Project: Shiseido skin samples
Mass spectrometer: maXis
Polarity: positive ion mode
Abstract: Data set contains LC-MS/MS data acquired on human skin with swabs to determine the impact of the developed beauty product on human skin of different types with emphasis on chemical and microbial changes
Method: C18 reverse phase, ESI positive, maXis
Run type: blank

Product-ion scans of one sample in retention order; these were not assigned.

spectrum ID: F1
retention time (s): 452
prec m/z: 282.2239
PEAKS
106.065, 100%
204.109, 99%
210.127, 63%
229.131, 42%
235.884, 76%
235.906, 25%

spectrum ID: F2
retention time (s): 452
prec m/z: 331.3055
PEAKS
260.840, 10%
262.133, 17%
262.873, 24%
309.914, 3%
313.234, 12%
313.298, 17%
314.288, 5%
320.104, 17%
329.197, 17%
331.303, 100%

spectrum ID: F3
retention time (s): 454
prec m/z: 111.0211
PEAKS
79.016, 60%
91.006, 89%
97.007, 74%
99.018, 100%

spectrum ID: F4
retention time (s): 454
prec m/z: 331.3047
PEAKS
97.036, 19%
121.068, 19%
149.101, 19%
162.908, 20%
196.030, 12%
219.213, 19%
258.866, 20%
312.361, 15%
314.189, 5%
329.233, 10%
329.290, 17%
331.306, 100%

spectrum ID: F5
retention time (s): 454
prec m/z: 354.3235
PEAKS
112.121, 27%
149.094, 18%
205.013, 14%
216.931, 16%
218.155, 36%
236.040, 35%
271.849, 28%
310.849, 17%
320.861, 17%
326.823, 21%
331.188, 29%
331.295, 88%
332.312, 41%
354.323, 100%

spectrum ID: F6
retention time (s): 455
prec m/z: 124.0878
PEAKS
124.036, 25%
124.087, 100%
124.256, 3%
124.293, 2%
124.455, 3%

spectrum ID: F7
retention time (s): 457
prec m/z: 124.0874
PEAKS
123.076, 7%
123.093, 12%
124.038, 7%
124.088, 100%

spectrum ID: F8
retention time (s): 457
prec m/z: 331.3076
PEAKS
107.054, 39%
147.083, 32%
153.094, 21%
173.070, 4%
234.824, 27%
234.882, 31%
257.225, 19%
303.935, 28%
311.878, 17%
313.205, 14%
329.195, 22%
331.303, 100%

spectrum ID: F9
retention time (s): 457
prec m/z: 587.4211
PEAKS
95.084, 97%
140.068, 72%
311.298, 81%
331.232, 77%
333.203, 67%
337.006, 100%
504.295, 51%
551.430, 42%
569.249, 58%
569.542, 80%

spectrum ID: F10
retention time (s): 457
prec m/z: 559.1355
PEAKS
300.817, 4%
301.220, 6%
308.244, 4%
311.293, 6%
314.338, 3%
328.234, 3%
358.074, 3%
420.856, 4%
423.142, 4%
479.935, 5%
526.326, 3%
527.246, 5%
555.909, 4%
559.132, 100%

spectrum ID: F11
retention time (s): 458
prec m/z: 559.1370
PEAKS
133.062, 9%
177.112, 17%
225.045, 12%
248.914, 8%
277.143, 10%
285.031, 11%
301.213, 10%
302.889, 8%
322.867, 11%
457.154, 9%
468.833, 9%
502.391, 6%
557.437, 10%
559.134, 100%

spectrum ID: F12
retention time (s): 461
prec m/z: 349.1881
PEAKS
135.099, 25%
163.043, 39%
214.016, 29%
308.879, 15%
331.306, 100%
332.311, 26%
347.212, 39%

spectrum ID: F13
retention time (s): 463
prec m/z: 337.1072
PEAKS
111.115, 19%
184.885, 11%
222.920, 16%
223.042, 13%
235.138, 28%
300.218, 5%
308.869, 18%
335.285, 14%
337.105, 100%

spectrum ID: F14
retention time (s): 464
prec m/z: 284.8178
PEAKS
85.098, 74%
103.077, 100%
206.855, 46%
228.893, 24%
261.896, 36%
283.283, 56%

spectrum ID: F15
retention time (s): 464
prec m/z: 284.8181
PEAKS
89.059, 66%
102.095, 100%
158.154, 86%
166.085, 56%
192.874, 71%
203.869, 68%
241.270, 20%
242.107, 55%
248.242, 77%
255.127, 62%
256.898, 64%
261.984, 74%
265.902, 85%
283.174, 62%

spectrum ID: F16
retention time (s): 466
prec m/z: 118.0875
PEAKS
117.344, 9%
117.871, 9%
118.036, 21%
118.087, 100%

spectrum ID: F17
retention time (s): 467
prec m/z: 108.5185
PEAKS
78.997, 67%
98.014, 100%
106.016, 77%

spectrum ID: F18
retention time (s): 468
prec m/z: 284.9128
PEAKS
220.870, 50%
222.920, 64%
233.903, 88%
238.916, 26%
240.126, 71%
240.879, 62%
240.914, 11%
261.893, 75%
267.264, 66%
279.908, 100%
283.162, 60%

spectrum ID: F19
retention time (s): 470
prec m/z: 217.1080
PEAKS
80.946, 19%
134.060, 20%
190.118, 22%
197.992, 35%
217.105, 100%

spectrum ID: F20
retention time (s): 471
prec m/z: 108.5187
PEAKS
86.507, 100%
106.015, 67%

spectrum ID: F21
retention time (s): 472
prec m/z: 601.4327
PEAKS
90.074, 3%
184.889, 3%
258.891, 2%
311.301, 2%
317.165, 1%
318.170, 2%
342.781, 3%
381.715, 2%
403.193, 2%
432.837, 2%
486.731, 2%
559.067, 2%
599.437, 2%
601.430, 100%

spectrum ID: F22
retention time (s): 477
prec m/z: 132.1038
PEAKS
84.944, 16%
86.094, 16%
109.020, 33%
109.982, 6%
114.057, 19%
114.956, 18%
115.962, 19%
118.968, 17%
126.957, 16%
132.104, 100%

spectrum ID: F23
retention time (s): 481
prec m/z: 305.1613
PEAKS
107.978, 9%
113.060, 7%
122.978, 1%
185.134, 7%
224.128, 8%
234.898, 4%
250.821, 6%
261.142, 5%
281.902, 6%
282.906, 7%
285.276, 4%
289.284, 3%
303.145, 6%
305.159, 100%

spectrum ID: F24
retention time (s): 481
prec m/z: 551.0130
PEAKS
115.963, 55%
131.979, 28%
337.945, 53%
430.729, 31%
474.673, 31%
481.991, 42%
487.038, 32%
488.350, 25%
512.764, 28%
528.983, 50%
530.010, 23%
533.769, 24%
536.998, 100%
538.003, 67%

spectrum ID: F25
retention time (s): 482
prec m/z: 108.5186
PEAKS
98.015, 91%
108.520, 100%

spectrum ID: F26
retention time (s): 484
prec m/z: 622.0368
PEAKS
133.088, 27%
177.111, 34%
186.885, 20%
227.943, 24%
309.271, 21%
318.987, 25%
331.994, 19%
437.248, 32%
446.703, 32%
446.793, 17%
572.730, 23%
592.903, 28%
620.525, 32%
622.036, 100%

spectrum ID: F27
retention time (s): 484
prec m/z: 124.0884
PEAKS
123.090, 29%
123.970, 2%
124.040, 22%
124.087, 100%

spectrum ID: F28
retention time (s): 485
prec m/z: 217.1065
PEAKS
80.947, 11%
159.079, 19%
200.930, 20%
217.103, 100%

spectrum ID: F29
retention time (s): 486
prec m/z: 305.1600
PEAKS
166.682, 2%
303.077, 11%
305.160, 100%

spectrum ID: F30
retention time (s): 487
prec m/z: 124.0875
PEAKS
123.092, 19%
124.038, 10%
124.087, 100%

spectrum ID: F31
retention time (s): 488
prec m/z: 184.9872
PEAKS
97.098, 21%
161.969, 44%
168.202, 15%
179.982, 100%

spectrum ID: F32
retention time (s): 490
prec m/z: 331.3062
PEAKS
75.026, 28%
131.085, 41%
162.908, 21%
165.093, 26%
177.130, 16%
290.951, 15%
293.872, 18%
302.820, 10%
313.295, 14%
315.008, 13%
329.114, 10%
329.186, 15%
329.242, 21%
331.307, 100%

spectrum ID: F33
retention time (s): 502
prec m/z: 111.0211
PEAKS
110.054, 23%
110.074, 100%
111.054, 35%
111.069, 51%
111.094, 24%

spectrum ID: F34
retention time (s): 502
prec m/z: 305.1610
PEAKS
80.958, 8%
238.896, 10%
261.888, 5%
280.909, 5%
303.135, 6%
303.180, 7%
303.229, 4%
305.161, 100%

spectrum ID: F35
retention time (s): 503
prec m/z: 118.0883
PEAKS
100.039, 12%
118.086, 100%

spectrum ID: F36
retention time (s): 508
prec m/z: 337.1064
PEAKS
184.894, 7%
190.905, 34%
279.303, 33%
321.309, 34%
337.102, 100%

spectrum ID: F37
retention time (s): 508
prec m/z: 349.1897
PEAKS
162.905, 23%
262.953, 20%
276.874, 9%
284.821, 16%
302.208, 17%
306.811, 15%
329.015, 24%
347.181, 22%
349.185, 100%

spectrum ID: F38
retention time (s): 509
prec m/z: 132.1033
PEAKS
86.098, 100%
97.010, 65%
111.022, 31%
115.961, 81%
119.971, 59%
132.105, 63%

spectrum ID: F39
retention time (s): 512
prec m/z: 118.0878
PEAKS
118.087, 100%

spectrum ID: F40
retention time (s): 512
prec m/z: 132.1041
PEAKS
86.096, 20%
111.022, 22%
114.979, 17%
132.101, 100%

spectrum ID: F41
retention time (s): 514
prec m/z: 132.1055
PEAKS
86.091, 42%
91.969, 21%
109.021, 35%
111.020, 11%
115.962, 27%
132.105, 100%

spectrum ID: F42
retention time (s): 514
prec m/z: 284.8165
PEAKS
215.896, 57%
216.886, 46%
217.133, 80%
230.249, 100%
230.889, 61%
239.154, 61%
241.103, 81%
261.895, 93%
262.237, 31%
262.892, 67%
279.908, 73%
281.894, 34%
282.871, 59%

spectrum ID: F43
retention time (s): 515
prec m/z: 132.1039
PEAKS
86.095, 53%
101.008, 40%
112.019, 42%
120.030, 33%
132.106, 100%

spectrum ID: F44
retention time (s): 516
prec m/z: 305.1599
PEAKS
217.888, 52%
222.873, 38%
228.895, 30%
244.852, 59%
245.878, 29%
279.850, 50%
279.902, 22%
281.907, 100%
286.903, 27%
303.220, 31%

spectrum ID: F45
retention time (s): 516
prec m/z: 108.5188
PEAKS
107.998, 45%
108.128, 100%

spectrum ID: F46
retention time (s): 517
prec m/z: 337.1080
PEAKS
140.076, 29%
171.054, 9%
289.909, 12%
318.901, 11%
319.144, 3%
319.865, 11%
321.311, 12%
335.225, 19%
337.106, 100%

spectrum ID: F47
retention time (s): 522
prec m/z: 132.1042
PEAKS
86.097, 100%
112.019, 27%
115.961, 20%

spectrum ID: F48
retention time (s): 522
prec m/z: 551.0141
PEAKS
80.952, 36%
190.907, 25%
213.166, 37%
225.043, 39%
282.272, 29%
300.964, 33%
324.860, 32%
363.887, 27%
372.215, 33%
527.990, 28%
535.517, 32%
537.001, 100%
537.956, 27%
545.961, 26%

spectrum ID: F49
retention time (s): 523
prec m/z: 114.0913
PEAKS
113.077, 14%
114.028, 26%
114.067, 9%
114.091, 100%

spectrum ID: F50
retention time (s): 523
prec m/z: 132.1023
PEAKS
86.097, 16%
116.968, 58%
132.105, 100%

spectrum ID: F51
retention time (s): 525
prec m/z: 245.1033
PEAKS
182.884, 68%
208.088, 100%
227.169, 94%

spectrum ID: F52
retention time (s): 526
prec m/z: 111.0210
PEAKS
100.510, 100%

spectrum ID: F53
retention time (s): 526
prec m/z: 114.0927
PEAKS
101.513, 13%
114.092, 100%

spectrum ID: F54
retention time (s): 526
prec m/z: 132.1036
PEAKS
86.098, 64%
116.972, 73%
132.104, 100%

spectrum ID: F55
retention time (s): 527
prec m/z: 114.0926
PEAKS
113.079, 8%
114.092, 100%
114.113, 12%

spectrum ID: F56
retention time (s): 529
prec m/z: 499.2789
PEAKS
162.902, 50%
173.018, 36%
186.888, 39%
190.909, 51%
226.952, 26%
284.816, 100%
314.923, 37%
315.039, 6%
334.154, 36%
427.735, 42%
443.482, 27%
481.198, 39%
481.363, 30%

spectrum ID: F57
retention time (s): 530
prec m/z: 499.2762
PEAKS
107.967, 7%
235.138, 8%
279.270, 10%
284.812, 9%
286.833, 10%
289.047, 9%
289.981, 7%
478.292, 9%
478.978, 6%
487.281, 7%
497.406, 4%
499.274, 100%

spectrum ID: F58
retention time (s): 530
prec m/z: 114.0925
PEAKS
114.092, 100%

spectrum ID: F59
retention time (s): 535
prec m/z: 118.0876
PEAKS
118.047, 28%
118.085, 100%
118.512, 4%

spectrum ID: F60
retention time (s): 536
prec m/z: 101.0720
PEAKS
101.071, 100%

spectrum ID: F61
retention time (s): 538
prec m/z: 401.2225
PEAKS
133.974, 30%
164.111, 36%
184.891, 23%
191.897, 27%
211.134, 30%
253.959, 23%
286.813, 24%
345.022, 42%
352.676, 5%
355.214, 24%
360.190, 35%
382.786, 32%
399.306, 62%
401.220, 100%

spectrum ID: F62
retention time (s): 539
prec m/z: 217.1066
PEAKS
177.112, 12%
217.105, 100%

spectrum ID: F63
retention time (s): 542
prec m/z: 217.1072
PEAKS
216.098, 14%
216.130, 11%
216.153, 10%
217.105, 100%
217.134, 11%
217.172, 2%

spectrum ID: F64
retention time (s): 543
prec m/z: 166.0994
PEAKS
124.091, 16%
125.079, 17%
166.103, 100%

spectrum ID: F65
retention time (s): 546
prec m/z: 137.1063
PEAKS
136.034, 28%
136.077, 100%
137.072, 79%
137.107, 47%

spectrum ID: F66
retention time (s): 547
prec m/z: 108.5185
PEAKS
108.079, 100%

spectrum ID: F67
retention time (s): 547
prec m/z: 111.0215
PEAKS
92.955, 100%

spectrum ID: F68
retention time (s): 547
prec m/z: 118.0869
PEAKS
90.978, 5%
118.085, 100%

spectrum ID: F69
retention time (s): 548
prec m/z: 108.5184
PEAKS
107.967, 100%
108.060, 55%

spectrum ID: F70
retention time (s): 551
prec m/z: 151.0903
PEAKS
115.962, 30%
133.975, 29%
134.094, 33%
135.057, 100%

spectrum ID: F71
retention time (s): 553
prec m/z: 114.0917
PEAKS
114.091, 100%

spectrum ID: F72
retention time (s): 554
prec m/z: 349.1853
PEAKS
180.924, 7%
270.087, 8%
275.997, 10%
329.203, 8%
346.983, 11%
347.201, 12%
349.184, 100%

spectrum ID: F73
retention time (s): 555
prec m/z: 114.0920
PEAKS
114.031, 22%
114.091, 100%
114.111, 19%

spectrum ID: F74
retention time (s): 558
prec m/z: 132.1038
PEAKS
100.957, 66%
111.017, 60%
112.019, 58%
132.102, 100%

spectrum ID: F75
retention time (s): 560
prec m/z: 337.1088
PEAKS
80.947, 13%
100.075, 20%
145.120, 18%
238.901, 4%
318.996, 12%
337.104, 100%

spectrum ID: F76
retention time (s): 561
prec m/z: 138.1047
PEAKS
80.947, 9%
92.050, 12%
120.984, 10%
138.104, 100%

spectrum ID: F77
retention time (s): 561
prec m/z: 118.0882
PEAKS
118.052, 17%
118.089, 100%

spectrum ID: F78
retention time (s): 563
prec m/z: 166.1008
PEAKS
84.047, 15%
111.064, 2%
124.087, 39%
148.086, 15%
166.098, 100%

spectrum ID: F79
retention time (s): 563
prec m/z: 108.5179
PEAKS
108.080, 100%

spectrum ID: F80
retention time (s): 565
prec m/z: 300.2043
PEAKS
134.087, 16%
177.118, 7%
226.120, 16%
241.155, 13%
253.142, 12%
279.897, 7%
283.174, 100%
284.192, 14%
285.195, 17%

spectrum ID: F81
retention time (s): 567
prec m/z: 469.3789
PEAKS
117.839, 3%
203.181, 13%
242.846, 9%
252.875, 13%
287.173, 9%
305.169, 9%
358.021, 7%
426.090, 13%
467.370, 5%
469.377, 100%

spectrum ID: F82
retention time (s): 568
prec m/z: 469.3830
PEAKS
82.946, 49%
107.967, 87%
206.900, 48%
322.974, 100%
466.412, 19%
467.356, 46%

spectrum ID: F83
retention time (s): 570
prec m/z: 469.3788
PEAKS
161.025, 10%
190.902, 13%
217.214, 3%
242.028, 11%
287.168, 4%
302.212, 9%
305.135, 9%
352.924, 8%
385.772, 7%
448.960, 3%
450.768, 10%
469.379, 100%

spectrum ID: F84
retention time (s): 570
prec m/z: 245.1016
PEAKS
162.964, 10%
166.073, 4%
186.114, 17%
200.862, 21%
201.140, 19%
204.150, 22%
243.123, 13%
245.103, 100%

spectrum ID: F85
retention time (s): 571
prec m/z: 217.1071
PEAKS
147.991, 10%
217.108, 100%

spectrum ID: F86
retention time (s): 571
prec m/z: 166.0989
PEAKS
107.059, 3%
124.088, 40%
139.092, 10%
148.088, 28%
166.100, 100%

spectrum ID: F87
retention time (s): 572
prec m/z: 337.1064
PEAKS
167.925, 48%
219.105, 69%
319.285, 53%
335.176, 53%
335.254, 45%
337.104, 100%

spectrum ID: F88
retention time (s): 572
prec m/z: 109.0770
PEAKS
100.010, 18%
109.078, 100%

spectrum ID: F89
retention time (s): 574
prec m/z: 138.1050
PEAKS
80.952, 23%
105.962, 19%
120.045, 16%
121.082, 15%
122.083, 6%
138.101, 100%

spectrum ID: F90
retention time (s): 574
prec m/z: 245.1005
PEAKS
107.967, 25%
122.071, 20%
125.975, 23%
176.002, 17%
176.080, 22%
186.101, 19%
218.126, 19%
245.100, 100%

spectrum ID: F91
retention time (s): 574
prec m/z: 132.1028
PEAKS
86.095, 31%
97.955, 15%
115.965, 21%
116.975, 19%
126.963, 16%
132.100, 100%
